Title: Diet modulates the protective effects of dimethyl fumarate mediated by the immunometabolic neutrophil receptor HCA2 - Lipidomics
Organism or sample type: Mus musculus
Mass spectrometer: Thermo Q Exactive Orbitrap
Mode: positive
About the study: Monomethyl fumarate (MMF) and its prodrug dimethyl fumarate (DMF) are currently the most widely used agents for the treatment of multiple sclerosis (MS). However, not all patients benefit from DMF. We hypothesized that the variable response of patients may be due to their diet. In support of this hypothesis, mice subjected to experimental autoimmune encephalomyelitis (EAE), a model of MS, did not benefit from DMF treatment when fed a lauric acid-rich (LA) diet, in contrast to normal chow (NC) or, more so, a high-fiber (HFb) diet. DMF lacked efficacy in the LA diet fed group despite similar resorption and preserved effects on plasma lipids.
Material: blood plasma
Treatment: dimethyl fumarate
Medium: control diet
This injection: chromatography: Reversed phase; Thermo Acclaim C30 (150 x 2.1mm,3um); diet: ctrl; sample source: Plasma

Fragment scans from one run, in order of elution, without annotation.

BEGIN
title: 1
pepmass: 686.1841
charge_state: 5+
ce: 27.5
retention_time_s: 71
Mass	rel. int.
239.150	78
243.123	45
244.126	8
245.139	8
263.149	8
265.165	11
269.139	14
283.176	100
284.179	10
287.149	53
309.191	13
313.166	11
327.202	68
331.175	53
371.228	51
372.234	10
375.202	43
376.209	9
415.255	46
419.229	42
420.234	8
459.279	37
463.254	31
503.307	24
507.282	30
547.336	13
551.304	11
591.366	9
END

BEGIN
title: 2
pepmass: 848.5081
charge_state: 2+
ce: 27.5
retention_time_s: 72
Mass	rel. int.
131.071	8
133.086	100
137.060	6
155.071	7
175.097	7
177.113	33
221.139	5
239.151	6
283.177	7
327.203	5
371.228	5
415.256	4
419.229	5
1656.909	25
1657.903	28
1658.903	5
END

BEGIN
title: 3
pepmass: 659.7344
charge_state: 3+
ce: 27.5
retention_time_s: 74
Mass	rel. int.
137.060	13
155.070	18
175.097	9
177.113	95
199.097	11
218.673	8
221.138	16
239.150	10
283.176	24
287.150	13
327.203	24
481.268	15
497.240	16
503.315	12
569.316	26
585.288	20
640.672	16
867.460	14
941.526	16
970.020	18
970.524	100
1107.797	13
1279.699	17
1280.675	18
1834.219	13
END

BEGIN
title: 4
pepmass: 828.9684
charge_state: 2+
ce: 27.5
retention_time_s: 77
Mass	rel. int.
133.086	100
177.113	31
305.158	18
349.185	34
393.210	50
437.237	48
481.263	74
525.289	63
569.315	55
613.343	44
657.370	29
961.521	23
1005.546	24
1049.578	21
1093.594	19
1199.654	17
1224.176	17
1243.694	28
1287.716	45
1331.744	59
1375.769	67
1419.802	73
1463.828	69
1464.827	16
1507.844	45
1617.914	56
1618.919	67
1619.916	22
END

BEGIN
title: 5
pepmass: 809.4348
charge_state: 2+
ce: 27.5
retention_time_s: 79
Mass	rel. int.
809.446	100
1595.899	3
END

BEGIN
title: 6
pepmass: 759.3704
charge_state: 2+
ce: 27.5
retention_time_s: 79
Mass	rel. int.
164.422	7
759.379	31
1479.797	100
1480.798	14
END

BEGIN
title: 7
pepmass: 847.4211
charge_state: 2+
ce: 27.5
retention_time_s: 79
Mass	rel. int.
183.989	5
847.433	60
1655.902	100
1656.884	15
END

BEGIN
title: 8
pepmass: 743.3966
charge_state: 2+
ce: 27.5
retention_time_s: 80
Mass	rel. int.
743.406	100
1463.823	3
END

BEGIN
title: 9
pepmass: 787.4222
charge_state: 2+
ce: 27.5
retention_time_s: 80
Mass	rel. int.
787.432	100
1551.870	3
1552.862	1
END

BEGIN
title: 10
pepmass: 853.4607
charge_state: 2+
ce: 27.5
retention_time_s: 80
Mass	rel. int.
853.472	100
1683.947	2
END

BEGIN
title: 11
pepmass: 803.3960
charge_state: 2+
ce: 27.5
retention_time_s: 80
Mass	rel. int.
174.205	5
803.405	45
1567.849	100
1568.847	20
END

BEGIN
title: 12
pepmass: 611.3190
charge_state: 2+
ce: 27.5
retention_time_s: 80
Mass	rel. int.
87.044	1
89.060	4
133.086	2
611.327	100
897.499	8
897.998	5
1199.665	5
1200.669	1
END

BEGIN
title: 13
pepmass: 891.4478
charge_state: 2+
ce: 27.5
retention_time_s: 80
Mass	rel. int.
193.773	5
1743.954	100
1744.952	21
END

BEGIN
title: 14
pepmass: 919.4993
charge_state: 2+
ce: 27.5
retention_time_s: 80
Mass	rel. int.
919.511	100
1816.034	2
END

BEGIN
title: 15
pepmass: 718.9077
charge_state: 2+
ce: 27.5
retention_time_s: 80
Mass	rel. int.
111.044	12
131.071	9
133.086	100
177.113	19
217.106	9
261.132	12
305.158	18
349.184	22
393.211	22
437.237	31
453.210	9
481.263	32
497.236	9
525.290	30
569.316	18
613.344	12
829.441	10
873.470	11
961.522	9
1058.582	15
1059.080	22
1067.588	12
1111.613	22
1155.640	30
1199.663	41
1216.647	9
1243.688	40
1287.717	29
END

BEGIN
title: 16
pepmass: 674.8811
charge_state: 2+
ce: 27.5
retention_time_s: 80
Mass	rel. int.
95.049	11
99.044	9
111.044	15
131.070	9
133.086	100
155.070	8
177.112	16
261.132	10
305.157	13
349.184	18
393.211	16
409.184	10
437.237	28
453.212	12
481.263	24
497.237	11
525.289	16
569.314	10
993.043	9
1023.558	15
1067.582	22
1111.611	30
1127.589	11
1128.585	10
1155.637	33
1171.608	11
1172.618	12
1199.665	21
END

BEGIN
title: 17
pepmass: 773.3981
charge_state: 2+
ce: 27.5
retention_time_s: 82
Mass	rel. int.
167.539	5
773.406	56
1507.848	100
1508.851	27
END

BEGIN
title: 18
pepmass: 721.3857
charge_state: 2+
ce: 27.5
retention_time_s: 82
Mass	rel. int.
133.086	1
721.393	100
1419.793	3
1420.800	1
END

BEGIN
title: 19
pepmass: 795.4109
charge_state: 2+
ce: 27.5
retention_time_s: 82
Mass	rel. int.
172.431	5
795.419	58
1551.875	100
1552.875	25
END

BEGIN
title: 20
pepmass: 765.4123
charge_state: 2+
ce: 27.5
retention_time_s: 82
Mass	rel. int.
765.419	100
1507.844	3
END

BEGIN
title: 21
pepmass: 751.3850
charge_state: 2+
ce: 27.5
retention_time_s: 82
Mass	rel. int.
162.647	7
751.393	46
1463.822	100
1464.822	21
END

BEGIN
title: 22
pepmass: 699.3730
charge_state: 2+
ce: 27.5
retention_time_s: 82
Mass	rel. int.
133.086	2
699.380	100
1375.767	4
1376.760	1
END

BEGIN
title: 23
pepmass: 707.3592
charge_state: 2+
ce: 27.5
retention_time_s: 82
Mass	rel. int.
133.086	6
152.863	7
707.366	37
1375.770	100
1376.769	22
END

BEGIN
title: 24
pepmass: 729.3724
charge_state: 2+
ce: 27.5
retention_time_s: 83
Mass	rel. int.
133.084	5
157.755	7
729.380	41
1419.796	100
1420.794	23
END

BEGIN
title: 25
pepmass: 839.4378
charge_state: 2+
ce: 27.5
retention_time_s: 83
Mass	rel. int.
182.215	5
839.446	84
1639.929	100
1640.915	23
END

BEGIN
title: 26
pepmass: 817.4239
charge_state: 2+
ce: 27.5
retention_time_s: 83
Mass	rel. int.
177.323	5
817.433	70
1595.902	100
1596.896	22
END

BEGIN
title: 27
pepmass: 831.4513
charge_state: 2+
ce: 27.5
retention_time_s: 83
Mass	rel. int.
831.458	100
1639.928	4
1640.932	4
END

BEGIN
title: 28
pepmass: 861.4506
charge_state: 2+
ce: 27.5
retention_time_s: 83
Mass	rel. int.
187.107	5
861.459	86
1683.955	100
1684.940	21
END

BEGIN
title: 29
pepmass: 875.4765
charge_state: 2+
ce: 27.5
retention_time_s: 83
Mass	rel. int.
875.485	100
1727.981	2
END

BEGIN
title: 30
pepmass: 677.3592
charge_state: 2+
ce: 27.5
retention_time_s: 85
Mass	rel. int.
95.050	1
99.044	1
111.045	1
113.060	1
131.071	1
133.086	8
155.071	1
177.112	2
243.123	1
677.366	100
1331.740	3
END
